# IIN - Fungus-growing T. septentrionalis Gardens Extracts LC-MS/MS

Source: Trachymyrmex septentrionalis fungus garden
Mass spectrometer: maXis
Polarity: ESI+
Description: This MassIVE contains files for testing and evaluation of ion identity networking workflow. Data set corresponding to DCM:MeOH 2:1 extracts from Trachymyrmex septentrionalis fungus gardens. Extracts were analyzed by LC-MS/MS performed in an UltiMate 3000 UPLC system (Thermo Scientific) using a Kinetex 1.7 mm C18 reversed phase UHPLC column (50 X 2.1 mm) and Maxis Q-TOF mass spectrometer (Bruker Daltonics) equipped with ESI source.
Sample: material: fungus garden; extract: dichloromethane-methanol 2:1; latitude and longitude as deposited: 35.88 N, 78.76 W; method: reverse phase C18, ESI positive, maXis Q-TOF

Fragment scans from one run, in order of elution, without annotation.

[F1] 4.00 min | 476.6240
225.0911 / 100
133.0856 / 76
237.0952 / 71
324.2006 / 64
218.1577 / 52
431.2469 / 36
236.1574 / 33
159.0977 / 31
354.2119 / 30
343.1276 / 29
206.1551 / 29
424.2201 / 28
177.1131 / 26
460.2402 / 25
277.1950 / 24
213.1304 / 24
206.1931 / 23
419.0854 / 22
431.2092 / 22
399.1807 / 22
397.2384 / 21
189.1243 / 20

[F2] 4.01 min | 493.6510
177.1119 / 100
133.0862 / 70
146.0936 / 47
375.1547 / 37
343.1339 / 36
481.2681 / 30
251.1132 / 26
175.0985 / 26
251.1768 / 26
437.3696 / 26
249.0469 / 25
270.1324 / 24
133.0006 / 22
416.0857 / 21
432.2615 / 21
490.7531 / 20
152.0567 / 20
282.1530 / 19
387.0845 / 19
398.1375 / 19
261.1381 / 19
124.0784 / 18

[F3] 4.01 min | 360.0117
225.0912 / 100
253.0889 / 73
343.1325 / 22
325.1299 / 21
112.1148 / 21
155.0869 / 19
253.2142 / 18
107.0510 / 17
253.1317 / 17
263.2137 / 17
272.1338 / 17
206.1494 / 16
120.0809 / 16
197.0983 / 15
273.1931 / 15
358.1350 / 15
108.0535 / 15
237.1444 / 15
326.1979 / 15
341.2476 / 15
290.1262 / 15
186.0765 / 15

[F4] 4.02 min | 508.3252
133.0864 / 100
177.1103 / 30
221.1384 / 29
131.0669 / 20
117.0929 / 19
218.1534 / 19
144.0793 / 15
491.1783 / 15
175.0897 / 15
159.1023 / 15
219.1503 / 15
124.0813 / 14
327.1969 / 14
157.0960 / 14
186.0498 / 14
265.1682 / 14
202.0648 / 13
318.1620 / 13
102.0680 / 13
166.0892 / 13
237.0997 / 13
179.1293 / 13

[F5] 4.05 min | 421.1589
225.0926 / 100
270.0576 / 25
197.0953 / 23
226.0948 / 20
324.1994 / 17
376.1036 / 14
169.1035 / 13
421.1625 / 10
218.1530 / 9
270.1469 / 8
377.1134 / 6
271.0581 / 5
358.0814 / 4
362.1771 / 4
213.0941 / 4
272.0736 / 4
198.1031 / 4
181.0616 / 3
134.0957 / 3
143.0863 / 3
151.0801 / 3
369.0690 / 3

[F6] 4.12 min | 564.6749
133.0853 / 100
177.1110 / 48
134.0887 / 21
175.0973 / 16
221.1297 / 14
450.1801 / 12
160.0432 / 12
308.0444 / 11
146.0908 / 11
102.0652 / 11
295.0971 / 11
314.9491 / 11
431.2342 / 11
263.1132 / 11
369.1646 / 10
371.2319 / 10
382.1977 / 10
351.2118 / 10
155.0993 / 10
253.0906 / 10
287.0967 / 10
117.0942 / 10

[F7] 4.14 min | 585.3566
133.0869 / 100
117.0926 / 38
177.1178 / 35
361.1353 / 27
558.0294 / 26
111.0733 / 25
221.1367 / 22
175.0985 / 19
343.1325 / 18
442.2186 / 18
124.0816 / 18
213.0900 / 16
475.9825 / 16
102.0682 / 15
144.0787 / 15
215.1235 / 14
393.2010 / 14
538.2800 / 14
134.0939 / 13
310.1085 / 13
133.1401 / 13
144.1173 / 13

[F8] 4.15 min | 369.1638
270.0574 / 100
218.1552 / 55
252.0489 / 34
120.0565 / 33
271.0618 / 20
369.1689 / 18
137.0606 / 17
288.0683 / 16
224.0551 / 15
119.0448 / 14
225.0913 / 12
234.1498 / 10
270.1144 / 9
188.0764 / 9
118.9826 / 9
239.1763 / 9
136.0846 / 8
229.1332 / 8
286.1797 / 8
100.1138 / 8
269.1129 / 7
121.0641 / 7

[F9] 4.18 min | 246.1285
246.1285 / 100
244.1124 / 17
130.0667 / 8
229.0965 / 6
186.0506 / 5
117.0723 / 5
231.1070 / 5
203.0523 / 4
103.0555 / 4
219.1010 / 4
230.0964 / 3
160.0709 / 3
232.1127 / 3
168.0843 / 3
185.0482 / 3
194.0540 / 3
217.0897 / 3
144.9600 / 2
204.1010 / 2
141.0279 / 2
207.1616 / 2
128.0523 / 2

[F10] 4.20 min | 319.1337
213.0903 / 100
107.0499 / 61
119.0506 / 41
225.0897 / 26
214.0966 / 13
226.0950 / 11
108.0545 / 11
120.0526 / 9
182.0671 / 9
144.0702 / 8
196.1189 / 7
122.0588 / 6
197.0975 / 6
219.1022 / 5
259.2015 / 5
159.0832 / 5
185.0903 / 5
256.0716 / 5
169.1064 / 5
177.1284 / 5
302.0107 / 5
135.1168 / 5

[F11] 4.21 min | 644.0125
177.1139 / 100
602.0326 / 62
133.0878 / 53
644.0112 / 49
225.0961 / 33
102.0714 / 32
264.0694 / 26
404.2061 / 24
146.0963 / 24
295.2524 / 23
175.0998 / 21
390.1537 / 21
266.1695 / 21
415.2631 / 20
619.9854 / 20
267.0896 / 20
640.9799 / 20
147.0704 / 18
336.9439 / 18
232.9834 / 18
393.9654 / 18
466.1592 / 18

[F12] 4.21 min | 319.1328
225.0929 / 100
213.0928 / 88
107.0457 / 47
119.0474 / 38
214.0964 / 30
237.1661 / 27
236.1066 / 24
145.0500 / 24
167.0873 / 22
183.0808 / 22
217.0852 / 20
207.0765 / 18
284.0769 / 16
231.1343 / 15
219.1498 / 15
272.1166 / 14
237.0847 / 14
154.0841 / 13
171.0727 / 13
195.1468 / 13
119.0871 / 13
197.0964 / 13

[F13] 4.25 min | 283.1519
237.1270 / 100
194.1085 / 17
209.1289 / 16
210.1378 / 15
168.0959 / 12
225.0920 / 12
157.1347 / 10
108.0840 / 10
124.1253 / 10
205.0554 / 10
264.1574 / 9
178.0687 / 9
275.0539 / 9
158.1384 / 8
257.0493 / 8
256.1382 / 8
159.0421 / 8
141.0687 / 8
268.0465 / 8
239.1344 / 8
240.0909 / 7
217.9449 / 7

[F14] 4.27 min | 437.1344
167.9941 / 100
225.0904 / 68
392.0845 / 14
169.9892 / 14
226.0908 / 10
270.1475 / 10
168.9964 / 9
227.1044 / 9
419.1656 / 9
228.1010 / 9
329.1201 / 7
437.1370 / 7
197.0942 / 6
218.1592 / 6
130.0459 / 6
400.0979 / 5
421.2643 / 5
195.0267 / 5
337.1417 / 5
119.0950 / 5
341.1736 / 5
435.3067 / 5

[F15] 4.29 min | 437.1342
225.0930 / 100
167.9949 / 40
119.0517 / 27
270.1491 / 19
226.0938 / 13
179.0854 / 10
392.0775 / 8
227.1198 / 6
137.0600 / 6
393.0824 / 6
283.1075 / 6
437.1354 / 5
168.9929 / 5
416.3319 / 5
233.0780 / 4
351.0218 / 4
173.0603 / 4
221.0771 / 4
198.0643 / 4
108.0539 / 4
155.0935 / 4
197.0625 / 4

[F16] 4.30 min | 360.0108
197.0998 / 100
225.0920 / 83
107.0506 / 72
253.0851 / 47
237.0916 / 45
182.0758 / 30
207.0852 / 29
343.1270 / 28
252.2346 / 26
239.1032 / 25
282.1092 / 23
331.1296 / 23
212.0859 / 22
119.0541 / 20
145.0640 / 19
241.0796 / 19
109.0663 / 19
276.1032 / 19
105.0668 / 19
175.1143 / 18
238.0887 / 18
325.1093 / 18

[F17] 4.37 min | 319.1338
197.0956 / 100
179.0876 / 49
169.1009 / 47
182.0717 / 39
225.0912 / 33
198.1016 / 17
178.0772 / 13
154.0783 / 11
157.0655 / 9
183.0767 / 8
141.0717 / 7
213.0900 / 7
226.0967 / 7
181.0629 / 6
236.1083 / 6
197.1386 / 6
155.0881 / 5
195.0803 / 5
224.0810 / 5
180.0904 / 4
172.0826 / 4
167.0899 / 4

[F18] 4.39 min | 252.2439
252.2428 / 100
170.1643 / 41
125.1077 / 29
171.1665 / 9
152.1097 / 6
207.1833 / 4
124.1156 / 4
153.2021 / 3
168.0818 / 3
143.1202 / 3
211.0618 / 3
124.0750 / 3
170.9932 / 2
222.0070 / 2
236.1443 / 2
212.1377 / 2
171.0865 / 2
120.8729 / 2
123.0424 / 2
209.1134 / 1

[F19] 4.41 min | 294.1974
212.1202 / 100
294.1965 / 92
195.0957 / 39
213.1226 / 27
237.0963 / 23
195.1228 / 22
105.0748 / 21
119.0601 / 18
210.1247 / 16
247.1156 / 15
146.0508 / 13
145.0586 / 12
134.0604 / 12
105.0335 / 12
133.1018 / 11
181.8496 / 11
139.0370 / 10
119.0911 / 10
242.1982 / 10
234.1066 / 10
214.0674 / 9
110.0588 / 9

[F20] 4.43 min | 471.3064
102.0912 / 100
471.3093 / 44
123.1191 / 26
225.0915 / 22
207.0573 / 17
197.0942 / 16
237.0938 / 15
128.1058 / 15
227.1056 / 14
306.1574 / 14
213.0892 / 14
195.0804 / 14
207.1346 / 13
223.0701 / 12
165.0733 / 12
233.0979 / 11
233.0695 / 11
270.1504 / 11
293.1410 / 10
331.1691 / 10
199.0914 / 10
407.1142 / 10

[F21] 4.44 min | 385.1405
218.1532 / 100
119.0475 / 27
136.0751 / 21
219.1574 / 12
286.0316 / 9
173.0987 / 7
137.0564 / 4
200.1373 / 4
135.0811 / 3

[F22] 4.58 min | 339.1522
233.1119 / 100
151.0328 / 84
107.0487 / 26
339.1525 / 14
152.0379 / 14
234.1141 / 11
229.9944 / 8
181.0674 / 7
215.1448 / 7
161.0229 / 7
111.0449 / 6
221.1418 / 6
205.0824 / 6
159.1143 / 5
151.0841 / 5
257.0835 / 5
232.9896 / 5
233.0622 / 5
293.0504 / 5
135.1145 / 5
244.0423 / 4
254.9475 / 4

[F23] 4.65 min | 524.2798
213.0899 / 100
524.2822 / 93
225.0928 / 80
319.1334 / 58
206.1551 / 56
312.1960 / 54
331.1333 / 46
226.0966 / 36
197.0931 / 24
133.0883 / 21
320.1371 / 20
100.1143 / 17
332.1407 / 17
401.1349 / 13
425.1800 / 13
265.0762 / 13
107.0476 / 12
233.0778 / 11
146.0953 / 11
355.1966 / 11
313.1924 / 9
465.1421 / 9

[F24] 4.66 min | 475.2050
197.0970 / 100
225.0902 / 96
233.1139 / 38
151.0333 / 27
433.2003 / 20
374.1540 / 18
235.1133 / 13
285.1124 / 13
324.1950 / 13
368.0785 / 13
376.1016 / 12
244.1068 / 11
378.1060 / 11
279.1777 / 11
107.0492 / 11
459.1425 / 11
462.1662 / 11
169.1074 / 10
348.1306 / 10
375.1256 / 10
463.0108 / 10
188.0670 / 10

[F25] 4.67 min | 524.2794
213.0924 / 100
225.0920 / 38
312.1983 / 22
331.1367 / 19
214.0936 / 16
319.1341 / 13
107.0496 / 13
100.1139 / 13
197.0960 / 13
313.1993 / 6
524.2869 / 6
237.0892 / 5
404.0748 / 5
301.1258 / 4
133.0866 / 4
226.0950 / 4
215.1015 / 4
425.1853 / 3
320.1364 / 3
332.1371 / 3
170.1021 / 3

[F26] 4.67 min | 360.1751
244.1127 / 100
117.0711 / 89
360.1732 / 88
243.1075 / 22
150.0909 / 21
245.1114 / 20
230.0948 / 19
130.0881 / 15
141.0688 / 14
203.1117 / 14
257.1339 / 13
109.1031 / 11
133.0650 / 11
107.0443 / 11
220.1343 / 10
251.0347 / 10
343.2081 / 10
180.0870 / 10
119.0585 / 10
139.0789 / 9
162.1314 / 9
156.1056 / 8

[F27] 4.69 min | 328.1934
246.0905 / 100
166.1225 / 29
169.1025 / 22
135.1162 / 18
163.1468 / 17
121.1053 / 17
115.0433 / 14
144.0887 / 13
267.1681 / 12
213.0892 / 12
247.0883 / 12
317.2080 / 12
326.0821 / 12
155.1066 / 11
200.1412 / 11
117.0755 / 11
185.0970 / 11
167.1205 / 11
178.0515 / 10
185.0242 / 10
116.0665 / 10
245.0239 / 10

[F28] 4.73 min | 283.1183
119.0498 / 100
208.1352 / 60
236.2021 / 59
149.1340 / 46
264.1962 / 46
195.1373 / 37
135.0798 / 32
177.1289 / 26
139.0747 / 19
180.1384 / 16
167.1422 / 16
123.1175 / 14
151.1465 / 13
120.0541 / 12
226.1425 / 10
153.0906 / 9
138.1298 / 9
220.0747 / 9
184.1314 / 8
237.1995 / 8
191.1441 / 8
109.1001 / 8

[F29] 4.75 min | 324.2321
225.1286 / 100
244.1147 / 85
147.0801 / 11
226.1369 / 10
245.1175 / 8
131.0487 / 6
195.0760 / 5
197.1398 / 5
236.2002 / 5
171.0165 / 4
119.0877 / 4
105.0713 / 3

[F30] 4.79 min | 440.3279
225.1962 / 100
226.1968 / 30
216.1406 / 23
100.1121 / 9
437.1790 / 7
421.1509 / 5
227.0593 / 5
338.1657 / 5
330.1180 / 4
167.9942 / 4
422.2230 / 4
147.1154 / 4
217.1466 / 4
285.1083 / 4
132.1027 / 4
218.1525 / 3
223.0767 / 3
167.9771 / 3
216.1135 / 3
343.1245 / 3
244.1211 / 3
404.0773 / 3

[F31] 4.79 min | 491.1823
167.9942 / 100
225.0907 / 63
392.0756 / 50
218.1561 / 33
491.1771 / 18
168.9981 / 13
324.1944 / 12
169.9909 / 12
226.1024 / 11
393.0785 / 9
197.0982 / 8
225.1996 / 7
219.1555 / 7
136.0758 / 6
107.0547 / 5
100.1093 / 4
372.1759 / 4
394.0859 / 3
209.1083 / 3
276.1900 / 3
231.0877 / 3
137.0648 / 3

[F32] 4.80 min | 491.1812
167.9949 / 100
225.0901 / 56
392.0747 / 18
218.1543 / 16
168.9977 / 12
226.0948 / 12
169.9886 / 11
119.0503 / 5
491.1772 / 5
393.0864 / 5
136.0770 / 4
219.1591 / 3
324.1952 / 3
107.0509 / 3

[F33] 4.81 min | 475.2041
225.0907 / 100
197.0966 / 45
376.1008 / 29
169.1003 / 23
358.1621 / 15
226.0954 / 15
377.1040 / 10
324.1923 / 8
227.1012 / 7
217.1038 / 6
152.0195 / 6
233.1035 / 6
170.0973 / 6
244.1219 / 5
409.1171 / 5
251.1218 / 5
270.0618 / 5
105.0350 / 5
215.1198 / 5
181.0709 / 5
472.6836 / 5
157.0940 / 5

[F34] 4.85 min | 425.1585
425.1593 / 100
225.0920 / 30
253.0679 / 27
289.1050 / 23
209.0616 / 20
192.1625 / 19
311.1884 / 18
211.0499 / 17
331.2168 / 17
107.0413 / 17
119.0486 / 16
235.0766 / 16
245.9905 / 16
210.0842 / 16
133.0702 / 16
124.0812 / 15
347.1767 / 15
121.0653 / 15
246.0962 / 15
321.1017 / 15
422.2920 / 15
236.1187 / 14

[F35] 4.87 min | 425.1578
425.1549 / 100
225.0886 / 18
237.1006 / 17
211.0755 / 16
226.0947 / 15
119.0483 / 15
297.1836 / 12
341.2385 / 12
249.1691 / 11
107.0477 / 11
165.0697 / 11
421.2149 / 10
263.0724 / 10
321.1785 / 9
305.0933 / 9
155.0793 / 9
218.0677 / 9
357.1057 / 9
377.1562 / 9
387.1524 / 9
122.0682 / 9
423.2890 / 9

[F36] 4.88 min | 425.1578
425.1569 / 100
313.1251 / 18
169.1021 / 14
107.0567 / 12
121.0615 / 12
185.0074 / 12
135.0846 / 11
211.0776 / 11
281.1796 / 11
202.0677 / 11
380.3287 / 11
191.1823 / 10
307.2354 / 10
309.1165 / 10
218.1455 / 10
315.1973 / 10
147.0450 / 9
167.0928 / 9
155.0981 / 9
344.1863 / 9
133.0991 / 9
190.9621 / 9

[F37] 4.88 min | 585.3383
216.1228 / 100
217.1295 / 23
371.2211 / 21
558.0197 / 14
585.3358 / 11
324.2164 / 10
123.1162 / 9
242.1399 / 8
159.0690 / 7
372.2155 / 6
202.1074 / 6
326.1947 / 5
126.0931 / 5
567.2181 / 5
329.1173 / 4
228.0055 / 4
218.1515 / 4
115.0382 / 4
331.1900 / 4
208.0833 / 4
523.2144 / 4
253.0898 / 4

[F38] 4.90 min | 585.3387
216.1230 / 100
159.0647 / 18
558.0133 / 15
585.3343 / 13
371.2177 / 9
217.1291 / 9
115.0376 / 8
202.1076 / 8
225.0937 / 6
372.2176 / 6
538.3386 / 6
324.1941 / 5
331.1249 / 5
332.1319 / 5
567.2126 / 5
393.9632 / 4
95.0879 / 4
388.0968 / 4
102.0929 / 4
111.1172 / 4
164.0671 / 4
449.1752 / 4

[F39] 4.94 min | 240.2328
240.2336 / 100
178.1247 / 13
183.1741 / 11
179.9913 / 7
109.0999 / 6
107.0519 / 5
184.1754 / 4
207.9864 / 4
166.0952 / 3
95.0864 / 3
189.9624 / 3
136.1050 / 3
180.0827 / 3
109.0821 / 2
181.0008 / 2
179.1248 / 2
136.0195 / 2
164.0177 / 2
99.0793 / 2
169.0901 / 2
166.9847 / 2
123.1045 / 2

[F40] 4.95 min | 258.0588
107.0493 / 100
136.0219 / 29
152.0201 / 20
164.0194 / 8
138.0169 / 8
135.0933 / 6
108.0535 / 6
153.0205 / 6
182.1009 / 5
104.1090 / 5
226.1019 / 5
243.1143 / 5
203.0830 / 4
242.0968 / 4
107.0267 / 4
159.1291 / 4
179.0834 / 4
178.1627 / 4
109.0076 / 4
157.1000 / 4
238.0999 / 3
239.1321 / 3

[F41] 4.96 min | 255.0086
107.0517 / 100
161.1330 / 16
109.0122 / 15
191.0893 / 14
97.0363 / 14
229.1065 / 13
151.1517 / 13
142.0780 / 12
163.1498 / 12
109.0982 / 11
213.0980 / 11
145.0194 / 11
195.0215 / 11
144.0822 / 10
239.1200 / 10
156.0970 / 10
165.0662 / 10
239.9231 / 8
171.0778 / 8
221.9152 / 8
238.1250 / 7
170.1081 / 7

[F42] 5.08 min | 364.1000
213.0914 / 100
185.0968 / 21
195.0795 / 19
214.0943 / 16
167.0871 / 13
119.0475 / 5
186.1012 / 4
136.0222 / 3

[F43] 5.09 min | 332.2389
250.1605 / 100
332.2390 / 92
118.0668 / 52
248.1466 / 20
200.1434 / 18
251.1656 / 16
147.1196 / 12
232.1391 / 9
157.1040 / 9
185.1317 / 9
145.0981 / 9
159.1170 / 8
237.0893 / 8
119.0651 / 8
201.1296 / 7
241.1921 / 7
181.1257 / 7
111.1184 / 7
217.1205 / 6
213.1247 / 6
189.0230 / 6
259.1452 / 5

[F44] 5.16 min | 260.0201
166.9850 / 100
165.9785 / 70
260.0225 / 51
168.9833 / 12
125.0070 / 10
103.0542 / 10
123.0144 / 7
200.0603 / 7
183.9906 / 6
156.0803 / 6
167.9812 / 5
109.0118 / 5
196.9453 / 5
145.0565 / 5
188.1441 / 5
154.0780 / 5
198.0026 / 5
203.0912 / 5
130.0525 / 5
191.1389 / 4
107.0499 / 4
167.9639 / 4

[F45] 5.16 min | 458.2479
244.1133 / 100
376.1693 / 44
245.1169 / 30
377.1751 / 22
458.2446 / 12
242.0994 / 6
326.1877 / 6
358.1754 / 5
197.0982 / 4
213.0919 / 3
157.0706 / 3
218.1057 / 3
378.1837 / 3
137.0536 / 3
389.0995 / 3

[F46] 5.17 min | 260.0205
165.9794 / 100
166.9855 / 82
260.0226 / 55
167.9899 / 20
217.0901 / 14
227.0396 / 14
156.0801 / 11
211.0411 / 10
161.0402 / 10
123.0929 / 10
136.0290 / 9
123.0048 / 9
215.0798 / 9
158.0623 / 8
149.1347 / 8
232.1178 / 8
241.1271 / 8
200.9091 / 7
155.0807 / 7
118.0818 / 7
161.1290 / 7
167.0149 / 7

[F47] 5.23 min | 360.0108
265.1602 / 100
343.2064 / 56
266.1615 / 20
247.2152 / 12
344.2108 / 10
358.2550 / 9
357.2022 / 8
276.1735 / 8
216.1470 / 8
223.1137 / 7
148.1138 / 6
321.0762 / 5
343.1691 / 5
200.1516 / 4
221.1386 / 4
103.0559 / 4
145.0820 / 4
345.2256 / 4
167.9981 / 4
223.0830 / 4
261.1460 / 4
237.1708 / 3

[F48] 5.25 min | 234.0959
152.0166 / 100
234.0970 / 27
124.0232 / 17
153.0204 / 8
204.0939 / 8
151.0337 / 6
107.0465 / 5
215.0904 / 4
151.0518 / 4
104.0332 / 4
146.1131 / 3
124.0451 / 3
156.0699 / 3
217.1009 / 3
154.0157 / 3

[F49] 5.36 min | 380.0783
167.9950 / 100
213.0927 / 97
231.1163 / 17
231.0716 / 16
167.0870 / 15
185.0974 / 15
168.9988 / 12
378.1903 / 11
319.1125 / 11
171.0718 / 10
215.0885 / 10
119.0426 / 8
365.1524 / 8
216.0963 / 8
378.2591 / 8
214.0952 / 8
219.1172 / 8
169.9681 / 7
170.1608 / 7
243.0777 / 7
237.1229 / 7
145.0638 / 7

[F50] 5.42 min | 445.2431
155.0697 / 100
173.0810 / 88
217.1078 / 54
111.0440 / 36
255.1587 / 20
445.2455 / 19
129.0545 / 17
174.0851 / 12
156.0742 / 10
101.0599 / 10
127.0741 / 8
345.1557 / 7
112.0467 / 6
256.1646 / 5

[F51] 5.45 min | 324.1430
123.1145 / 100
279.1174 / 98
322.2579 / 86
277.1422 / 70
145.0990 / 51
190.0443 / 46
124.1171 / 43
115.0340 / 41
175.1631 / 41
122.1002 / 40
197.1232 / 40
213.1297 / 39
143.0880 / 38
136.9192 / 37
213.0750 / 37
248.2344 / 37
158.0637 / 36
167.0902 / 36
249.0907 / 36
232.2225 / 35
176.1549 / 35
177.1559 / 35

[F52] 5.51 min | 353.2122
273.2220 / 100
255.2088 / 42
147.1158 / 25
353.2095 / 24
274.2223 / 12
245.2237 / 12
161.1318 / 12
121.1002 / 10
247.1115 / 9
231.2115 / 8
149.1307 / 8
155.0890 / 7
159.1163 / 7
245.0986 / 6
256.2141 / 6
171.1142 / 6
173.1283 / 5
185.0978 / 5
199.1467 / 5
127.1104 / 5
161.0945 / 5
137.1223 / 5

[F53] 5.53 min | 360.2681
360.2686 / 100
118.0660 / 44
278.1905 / 40
200.1442 / 27
214.1609 / 23
358.2580 / 20
132.0800 / 18
276.1772 / 13
279.1950 / 7
119.0816 / 4
161.1362 / 4
144.0827 / 4
201.1439 / 3
131.0724 / 3
276.2154 / 3
215.1567 / 3
281.2031 / 2
107.0535 / 2
229.1020 / 2
134.0897 / 2
228.1053 / 2
277.1755 / 2

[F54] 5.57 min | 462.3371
462.3352 / 100
356.2914 / 83
391.1447 / 77
373.1311 / 73
107.0489 / 69
337.1119 / 62
355.1221 / 57
257.1903 / 27
356.1235 / 22
157.1006 / 21
392.1465 / 21
338.1114 / 17
244.1087 / 17
247.1156 / 16
107.0834 / 15
119.0836 / 15
393.1426 / 14
107.0677 / 13
131.0820 / 13
186.1420 / 13
147.1193 / 11
374.1386 / 11

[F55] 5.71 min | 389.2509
389.2492 / 100
265.1620 / 38
266.1619 / 24
343.2028 / 20
208.1342 / 16
167.9986 / 14
387.1497 / 13
263.0710 / 13
195.0779 / 11
305.2004 / 11
117.0739 / 11
345.2194 / 11
190.0446 / 11
119.0931 / 10
122.0715 / 10
245.0942 / 9
246.0666 / 9
107.0514 / 8
133.0989 / 8
223.9807 / 8
199.1125 / 8
231.1217 / 8

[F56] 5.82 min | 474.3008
265.1583 / 100
343.2050 / 36
266.1618 / 13
405.1577 / 11
351.1291 / 11
344.2070 / 10
387.1537 / 9
369.1400 / 6
223.1133 / 5
352.1273 / 5
430.2142 / 3
406.1625 / 3

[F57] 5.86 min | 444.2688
362.1901 / 100
363.1932 / 28
444.2665 / 21
364.1992 / 4

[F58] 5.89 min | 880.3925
880.3864 / 100
820.3750 / 45
821.3757 / 16
760.3373 / 13
318.2150 / 11
580.2809 / 7
438.2705 / 6
378.2507 / 6
143.0829 / 6
694.3555 / 6
158.1062 / 5
748.7399 / 5
152.0625 / 5
201.1160 / 5
147.0774 / 5
263.1046 / 5
379.2440 / 5
319.2217 / 5
463.2513 / 5
701.3546 / 5
775.3362 / 5
380.2590 / 5

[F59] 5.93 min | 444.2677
362.1889 / 100
360.1731 / 51
444.2655 / 50
364.2035 / 43
363.1971 / 27
244.1138 / 22
442.2538 / 16
361.1762 / 16
365.2123 / 8
245.1136 / 5
117.0717 / 3

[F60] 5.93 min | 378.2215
378.2232 / 100
376.2055 / 26
244.1139 / 23
286.1633 / 11
230.0989 / 9
243.1074 / 7
246.1314 / 7
245.1186 / 7
228.0978 / 7
131.0879 / 6
341.1294 / 6
133.1043 / 6
205.1051 / 6
281.1900 / 5
231.0858 / 5
167.9971 / 5
272.1461 / 5
229.0940 / 4
181.0677 / 4
260.1457 / 4
359.1436 / 4
272.0190 / 3
